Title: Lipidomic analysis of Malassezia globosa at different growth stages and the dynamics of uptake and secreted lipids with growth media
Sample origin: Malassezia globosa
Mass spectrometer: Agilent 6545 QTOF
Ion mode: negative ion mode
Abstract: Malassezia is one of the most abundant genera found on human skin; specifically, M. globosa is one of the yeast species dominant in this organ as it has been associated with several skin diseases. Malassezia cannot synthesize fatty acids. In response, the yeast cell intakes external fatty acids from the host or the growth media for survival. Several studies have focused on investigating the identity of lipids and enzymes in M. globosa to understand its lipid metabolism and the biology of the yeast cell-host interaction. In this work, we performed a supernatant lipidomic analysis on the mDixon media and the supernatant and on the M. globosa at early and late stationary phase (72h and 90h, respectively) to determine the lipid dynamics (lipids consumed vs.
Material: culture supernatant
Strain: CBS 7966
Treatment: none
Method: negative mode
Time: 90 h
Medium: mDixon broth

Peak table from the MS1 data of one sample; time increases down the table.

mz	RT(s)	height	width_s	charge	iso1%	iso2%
453.293	1127	1.0e3	8	-	-	-
233.009	1127	2.3e3	6	-	-	-
1375.323	1127	1.2e3	4	-	-	-
543.318	1128	1.2e3	9	-	-	-
1376.322	1128	1.6e3	4	1	78	60
204.997	1128	1.1e3	6	-	-	-
457.299	1128	9.6e2	8	-	-	-
542.320	1128	9.4e2	8	-	-	-
452.296	1128	1.4e3	4	-	-	-
105.017	1128	1.1e3	2	-	-	-
104.021	1129	9.8e2	5	-	-	-
232.013	1129	1.3e3	7	-	-	-
713.622	1129	9.7e2	11	-	-	-
186.007	1130	1.9e3	6	-	-	-
415.319	1130	1.2e3	6	-	-	-
559.319	1130	1.0e3	7	-	-	-
461.331	1132	9.4e2	6	-	-	-
1345.274	1133	1.4e3	5	-	-	-
1347.273	1133	1.3e3	6	1	71	-
1346.273	1134	1.6e3	6	-	-	-
284.269	1134	9.8e2	7	-	-	-
247.024	1135	9.7e2	5	-	-	-
418.325	1135	1.6e3	2	-	-	-
104.001	1136	1.2e3	1	-	-	-
326.189	1136	1.4e3	5	-	-	-
593.131	1138	9.3e2	4	-	-	-
218.032	1139	1.2e3	14	-	-	-
559.325	1139	9.9e2	3	-	-	-
206.014	1140	1.3e3	5	-	-	-
148.008	1140	1.4e3	9	-	-	-
219.029	1140	1.4e3	9	-	-	-
123.902	1141	9.5e2	1	-	-	-
193.011	1141	1.1e3	4	-	-	-
172.830	1141	9.7e2	10	-	-	-
447.314	1142	1.1e3	2	-	-	-
116.026	1142	1.0e3	8	-	-	-
255.234	1143	1.2e3	6	-	-	-
335.013	1143	1.2e3	3	-	-	-
246.027	1143	9.4e2	2	-	-	-
118.996	1143	1.2e3	10	-	-	-
139.007	1144	1.7e3	5	-	-	-
234.026	1144	1.6e3	3	-	-	-
381.234	1145	1.1e3	7	-	-	-
339.328	1145	9.9e2	14	-	-	-
190.019	1145	1.7e3	9	-	-	-
560.330	1145	9.7e2	15	-	-	-
174.007	1146	2.0e3	11	-	-	-
132.013	1146	1.7e3	4	-	-	-
415.321	1146	1.5e3	28	-	-	-
102.005	1147	1.3e3	3	-	-	-
461.330	1148	1.3e3	19	-	-	-
680.622	1149	1.4e3	6	1	47	-
149.005	1149	1.2e3	3	-	-	-
490.319	1150	1.2e3	20	-	-	-
1310.126	1150	1.2e3	8	1	83	60
233.029	1151	1.2e3	2	-	-	-
248.970	1151	1.4e3	7	-	-	-
501.307	1151	1.0e3	33	-	-	-
462.314	1151	1.3e3	4	-	-	-
104.997	1152	2.2e3	4	-	-	-
418.328	1153	9.5e2	8	-	-	-
457.296	1153	1.0e3	3	-	-	-
202.019	1154	2.0e3	33	-	-	-
559.329	1154	1.3e3	46	-	-	-
459.315	1154	2.0e3	8	-	-	-
247.061	1154	1.1e3	4	-	-	-
1538.358	1155	1.4e3	4	1	89	79
240.060	1155	1.1e3	5	-	-	-
504.322	1155	1.0e3	2	-	-	-
165.041	1155	2.1e3	6	-	-	-
413.309	1155	1.0e3	9	-	-	-
223.029	1155	1.6e3	9	-	-	-
453.292	1155	1.1e3	9	-	-	-
313.079	1156	2.0e3	5	-	-	-
265.148	1156	1.6e3	5	-	-	-
116.025	1156	1.1e3	5	-	-	-
133.009	1156	2.2e3	4	-	-	-
192.014	1157	1.3e3	2	-	-	-
221.025	1157	1.2e3	11	-	-	-
119.025	1157	9.2e2	4	-	-	-
142.924	1157	1.3e3	2	-	-	-
249.022	1157	9.6e2	10	-	-	-
490.318	1158	1.1e3	10	-	-	-
116.928	1159	1.5e3	3	-	-	-
558.338	1159	1.0e3	2	-	-	-
312.174	1160	1.1e3	4	-	-	-
190.019	1160	1.4e3	11	-	-	-
128.999	1161	1.0e3	5	-	-	-
177.016	1161	1.2e3	2	-	-	-
565.382	1162	1.1e3	2	-	-	-
428.307	1162	1.1e3	15	-	-	-
458.319	1162	9.7e2	8	-	-	-
309.175	1162	1.0e3	6	-	-	-
429.304	1163	1.6e3	15	-	-	-
162.007	1163	1.1e3	9	-	-	-
248.971	1164	1.0e3	22	-	-	-
175.022	1164	9.7e2	8	-	-	-
172.830	1165	1.2e3	8	-	-	-
1158.170	1165	1.1e3	7	1	92	-
201.055	1166	9.3e2	5	-	-	-
149.005	1167	1.2e3	14	-	-	-
201.022	1167	1.0e3	21	-	-	-
220.028	1167	9.3e2	7	-	-	-
529.323	1167	9.5e2	10	-	-	-
461.331	1168	1.4e3	6	-	-	-
163.003	1168	1.3e3	15	-	-	-
462.318	1168	9.9e2	3	-	-	-
113.003	1168	1.6e3	14	-	-	-
176.020	1168	1.0e3	3	-	-	-
785.571	1169	1.0e3	7	-	-	-
142.925	1170	1.2e3	10	-	-	-
811.578	1170	1.1e3	6	1	58	78
712.581	1170	1.0e3	6	-	-	-
416.326	1171	1.7e3	11	-	-	-
490.318	1173	1.2e3	11	-	-	-
118.001	1174	9.9e2	4	-	-	-
207.010	1174	1.2e3	4	-	-	-
472.315	1175	1.4e3	14	-	-	-
158.976	1175	9.2e2	7	-	-	-
239.060	1175	1.5e3	5	-	-	-
415.324	1176	1.1e3	4	-	-	-
503.323	1176	1.0e3	10	-	-	-
160.009	1176	1.0e3	3	-	-	-
116.026	1177	9.9e2	10	-	-	-
104.001	1177	1.4e3	4	-	-	-
168.836	1177	1.2e3	7	-	-	-
461.331	1178	1.1e3	6	-	-	-
206.014	1178	9.3e2	11	-	-	-
112.007	1179	1.4e3	2	-	-	-
128.999	1179	1.1e3	9	-	-	-
172.831	1179	9.4e2	9	-	-	-
761.600	1181	9.3e2	7	-	-	-
559.312	1182	9.3e2	12	-	-	-
447.315	1183	1.1e3	9	-	-	-
1419.294	1183	2.1e3	5	1	93	91
186.007	1183	1.7e3	10	-	-	-
1306.300	1183	1.2e3	7	1	92	-
429.269	1183	1.0e3	9	-	-	-
371.067	1183	1.0e3	5	-	-	-
444.322	1183	9.8e2	19	-	-	-
187.004	1183	2.4e3	7	-	-	-
297.048	1183	1.2e3	6	-	-	-
543.318	1183	1.2e3	14	-	-	-
291.052	1183	1.0e3	3	-	-	-
446.319	1184	1.1e3	2	-	-	-
813.598	1184	9.6e2	5	-	-	-
219.049	1185	1.6e3	8	-	-	-
204.997	1185	1.4e3	6	-	-	-
415.319	1185	1.2e3	13	-	-	-
233.009	1185	2.2e3	6	-	-	-
415.314	1185	1.5e3	7	-	-	-
457.300	1185	1.3e3	6	-	-	-
204.000	1185	9.7e2	7	-	-	-
115.002	1185	9.5e2	2	-	-	-
232.012	1187	2.0e3	6	-	-	-
694.638	1188	1.6e3	4	-	-	-
162.007	1188	1.0e3	3	-	-	-
559.326	1188	1.1e3	4	1	55	-
128.998	1190	9.8e2	6	-	-	-
113.004	1190	1.7e3	2	-	-	-
157.015	1190	1.6e3	9	-	-	-
134.894	1191	1.1e3	12	-	-	-
248.961	1191	1.0e3	6	-	-	-
118.001	1191	9.9e2	5	-	-	-
335.013	1192	1.0e3	5	-	-	-
490.311	1193	9.7e2	3	-	-	-
175.873	1193	1.1e3	4	-	-	-
447.315	1194	1.1e3	28	-	-	-
142.925	1194	9.5e2	9	-	-	-
461.330	1195	1.0e3	6	-	-	-
265.148	1195	1.6e3	5	-	-	-
134.865	1195	1.2e3	6	-	-	-
223.029	1196	1.6e3	7	-	-	-
415.320	1196	1.3e3	17	-	-	-
128.001	1196	9.7e2	6	-	-	-
105.017	1197	1.2e3	6	-	-	-
172.830	1197	9.4e2	4	-	-	-
443.321	1198	1.0e3	3	-	-	-
104.997	1198	1.7e3	6	-	-	-
104.001	1198	1.2e3	6	-	-	-
163.003	1198	1.4e3	7	-	-	-
313.079	1199	1.7e3	9	-	-	-
461.328	1199	1.3e3	3	-	-	-
429.283	1199	9.7e2	6	-	-	-
453.295	1199	1.1e3	4	-	-	-
558.333	1200	9.8e2	12	-	-	-
107.025	1200	9.6e2	1	-	-	-
216.016	1200	9.6e2	11	-	-	-
157.013	1200	1.6e3	14	-	-	-
513.329	1200	1.1e3	15	-	-	-
444.354	1202	9.3e2	12	-	-	-
559.329	1202	1.0e3	16	-	-	-
174.007	1203	1.9e3	5	-	-	-
1027.867	1204	1.1e3	17	-	-	-
558.329	1204	9.4e2	6	-	-	-
102.005	1205	1.4e3	15	-	-	-
517.321	1206	1.5e3	15	-	-	-
168.836	1206	1.0e3	5	-	-	-
769.621	1206	1.0e3	10	-	-	-
192.015	1206	9.2e2	5	-	-	-
207.011	1207	1.2e3	6	-	-	-
146.012	1207	1.4e3	4	-	-	-
118.996	1208	1.4e3	18	-	-	-
490.317	1209	1.0e3	15	-	-	-
219.028	1210	1.3e3	8	-	-	-
248.972	1211	1.2e3	3	-	-	-
340.204	1211	1.0e3	2	-	-	-
104.021	1211	9.3e2	4	-	-	-
116.928	1211	1.2e3	9	-	-	-
309.175	1213	1.1e3	4	-	-	-
335.013	1213	1.1e3	19	-	-	-
415.321	1214	1.7e3	19	-	-	-
112.007	1215	1.2e3	6	-	-	-
502.324	1216	1.0e3	5	-	-	-
235.023	1216	1.2e3	17	-	-	-
234.027	1217	1.5e3	3	-	-	-
186.956	1218	1.1e3	9	-	-	-
529.323	1218	9.6e2	4	-	-	-
457.299	1218	1.4e3	3	-	-	-
161.010	1218	9.6e2	4	-	-	-
462.314	1219	1.2e3	8	-	-	-
104.001	1219	1.4e3	2	-	-	-
172.008	1220	1.0e3	2	-	-	-
189.023	1220	1.0e3	12	-	-	-
982.990	1220	1.6e3	14	-	-	-
206.014	1220	1.0e3	5	-	-	-
461.330	1221	1.2e3	9	-	-	-
460.334	1223	9.7e2	8	-	-	-
248.026	1223	9.3e2	5	-	-	-
558.333	1223	9.3e2	15	-	-	-
118.996	1224	1.5e3	10	-	-	-
157.011	1224	1.4e3	1	-	-	-
501.307	1224	9.5e2	20	-	-	-
205.014	1225	2.1e3	14	-	-	-
142.925	1225	9.4e2	6	-	-	-
500.327	1225	1.1e3	9	-	-	-
284.269	1226	9.9e2	4	-	-	-
116.921	1226	9.3e2	3	-	-	-
218.928	1226	1.9e3	11	-	-	-
139.007	1227	1.7e3	9	-	-	-
128.999	1227	1.3e3	9	-	-	-
490.315	1227	1.1e3	24	-	-	-
460.315	1227	1.9e3	36	-	-	-
175.874	1227	9.9e2	8	-	-	-
1493.313	1228	1.6e3	5	-	-	-
257.938	1228	9.7e2	5	-	-	-
559.329	1228	9.6e2	12	-	-	-
1380.318	1228	2.2e3	4	1	86	91
1379.317	1228	1.6e3	6	-	-	-
371.067	1229	1.4e3	6	-	-	-
1494.311	1229	1.8e3	5	1	95	-
530.321	1229	1.5e3	38	-	-	-
429.304	1230	1.8e3	4	-	-	-
825.630	1230	1.4e3	12	-	-	-
203.018	1230	1.2e3	2	-	-	-
297.048	1231	1.3e3	8	-	-	-
756.628	1231	9.4e2	2	-	-	-
444.321	1232	9.9e2	13	-	-	-
219.028	1233	9.6e2	8	-	-	-
205.052	1234	1.0e3	9	-	-	-
1687.393	1234	1.2e3	5	1	140	84
1685.395	1234	9.5e2	5	-	-	-
202.998	1234	9.3e2	10	-	-	-
219.049	1235	2.2e3	9	-	-	-
114.005	1235	9.2e2	11	-	-	-
223.029	1235	2.5e3	5	1	23	-
191.001	1235	1.3e3	5	-	-	-
115.001	1235	1.3e3	6	-	-	-
247.061	1235	9.7e2	3	-	-	-
429.268	1235	9.3e2	7	-	-	-
313.079	1235	2.4e3	4	1	30	25
186.007	1235	2.3e3	7	-	-	-
105.017	1235	1.6e3	4	-	-	-
291.050	1235	1.5e3	7	-	-	-
233.009	1236	2.3e3	8	-	-	-
232.013	1236	1.5e3	5	-	-	-
416.325	1236	1.2e3	9	-	-	-
1686.395	1236	1.2e3	6	-	-	-
813.602	1236	9.2e2	13	-	-	-
290.055	1236	1.6e3	4	-	-	-
190.019	1236	1.3e3	2	-	-	-
783.564	1236	1.0e3	13	-	-	-
204.000	1237	1.5e3	7	-	-	-
218.053	1237	1.1e3	8	-	-	-
261.005	1237	1.0e3	7	-	-	-
447.314	1238	1.3e3	13	-	-	-
474.316	1238	1.2e3	12	-	-	-
457.301	1239	1.8e3	9	-	-	-
265.148	1239	1.6e3	3	-	-	-
128.001	1239	1.0e3	10	-	-	-
446.320	1240	1.1e3	9	-	-	-
1176.782	1242	1.1e3	27	-	-	-
132.013	1242	1.5e3	2	-	-	-
335.013	1242	1.2e3	4	-	-	-
542.321	1242	1.0e3	6	-	-	-
128.998	1243	1.2e3	15	-	-	-
102.005	1243	1.3e3	7	-	-	-
219.028	1244	1.2e3	2	-	-	-
104.001	1245	1.0e3	4	-	-	-
429.305	1245	1.1e3	4	-	-	-
161.004	1246	1.0e3	5	-	-	-
235.023	1248	9.9e2	4	-	-	-
186.956	1248	1.2e3	2	-	-	-
297.154	1251	9.3e2	16	-	-	-
559.330	1251	9.2e2	7	-	-	-
248.960	1252	9.5e2	4	-	-	-
461.330	1255	1.1e3	10	-	-	-
248.971	1255	1.1e3	14	-	-	-
218.032	1255	1.0e3	5	-	-	-
134.865	1256	1.5e3	6	-	-	-
265.149	1257	1.3e3	16	-	-	-
149.004	1257	1.0e3	4	-	-	-
139.007	1257	1.9e3	3	-	-	-
415.321	1258	1.5e3	11	-	-	-
173.007	1258	1.1e3	4	-	-	-
147.009	1259	1.8e3	14	-	-	-
490.311	1259	1.2e3	7	-	-	-
461.332	1260	9.7e2	4	-	-	-
726.644	1260	9.2e2	6	-	-	-
516.324	1261	2.1e3	30	-	-	-
157.013	1261	1.5e3	10	-	-	-
462.314	1261	1.3e3	10	-	-	-
453.291	1261	1.1e3	3	-	-	-
119.025	1261	9.3e2	3	-	-	-
118.996	1262	1.5e3	9	-	-	-
340.204	1262	1.4e3	2	-	-	-
557.369	1262	9.8e2	15	-	-	-
233.009	1262	1.2e3	7	-	-	-
128.001	1263	9.6e2	9	-	-	-
472.385	1263	1.3e3	2	-	-	-
415.317	1263	1.3e3	4	-	-	-
116.928	1264	1.7e3	4	-	-	-
113.003	1265	1.4e3	3	-	-	-
559.328	1265	1.1e3	2	-	-	-
490.316	1265	1.1e3	6	-	-	-
204.018	1266	1.5e3	6	-	-	-
142.925	1267	9.9e2	10	-	-	-
157.013	1269	1.3e3	9	-	-	-
1456.336	1270	2.1e3	6	1	78	-
165.041	1270	2.5e3	5	-	-	-
313.079	1270	1.8e3	6	-	-	-
218.928	1270	1.1e3	17	-	-	-
371.067	1270	9.2e2	7	-	-	-
148.007	1270	1.1e3	7	-	-	-
240.061	1270	9.7e2	5	-	-	-
1453.338	1271	1.8e3	5	1	141	-
530.321	1271	1.8e3	22	-	-	-
118.899	1271	9.4e2	3	-	-	-
205.014	1271	2.1e3	2	-	-	-
1567.330	1271	1.5e3	5	1	132	-
297.048	1271	1.4e3	5	-	-	-
825.630	1271	1.3e3	30	-	-	-
513.328	1271	1.1e3	14	-	-	-
104.997	1273	1.8e3	16	-	-	-
559.326	1273	9.3e2	3	-	-	-
429.305	1273	2.0e3	10	-	-	-
326.189	1274	1.4e3	20	-	-	-
146.012	1274	1.3e3	5	-	-	-
490.316	1274	1.0e3	10	-	-	-
531.318	1275	2.1e3	14	-	-	-
104.002	1275	1.3e3	2	-	-	-
248.961	1275	1.2e3	3	-	-	-
163.003	1275	1.0e3	6	-	-	-
218.031	1275	1.2e3	11	-	-	-
132.013	1276	1.4e3	3	-	-	-
157.016	1276	1.3e3	3	-	-	-
462.314	1277	1.1e3	4	-	-	-
191.016	1277	1.6e3	4	-	-	-
532.319	1277	9.8e2	18	-	-	-
175.873	1278	1.1e3	5	-	-	-
824.633	1278	9.3e2	10	-	-	-
543.317	1280	1.4e3	3	-	-	-
112.007	1280	1.2e3	4	-	-	-
783.564	1280	1.1e3	10	-	-	-
443.320	1280	9.2e2	28	-	-	-
105.017	1280	2.3e3	6	-	-	-
233.009	1281	2.3e3	11	-	-	-
186.007	1281	2.2e3	6	-	-	-
415.320	1281	1.9e3	23	-	-	-
291.052	1281	1.8e3	6	-	-	-
474.316	1281	1.7e3	13	1	38	-
104.021	1281	1.3e3	3	-	-	-
371.067	1281	1.2e3	3	-	-	-
418.326	1281	1.2e3	6	-	-	-
461.330	1281	1.2e3	8	-	-	-
223.029	1282	2.4e3	5	-	-	-
232.013	1282	1.8e3	9	-	-	-
415.310	1282	1.8e3	4	-	-	-
202.002	1282	9.5e2	8	-	-	-
260.007	1282	9.3e2	8	-	-	-
458.313	1282	2.2e3	4	-	-	-
204.000	1282	2.0e3	8	-	-	-
456.304	1282	1.9e3	4	-	-	-
527.449	1282	1.7e3	4	-	-	-
145.049	1282	1.5e3	4	-	-	-
501.362	1282	1.2e3	6	1	45	-
187.004	1282	2.5e3	8	-	-	-
218.052	1282	1.9e3	9	-	-	-
446.320	1282	1.6e3	5	-	-	-
290.055	1282	1.6e3	4	-	-	-
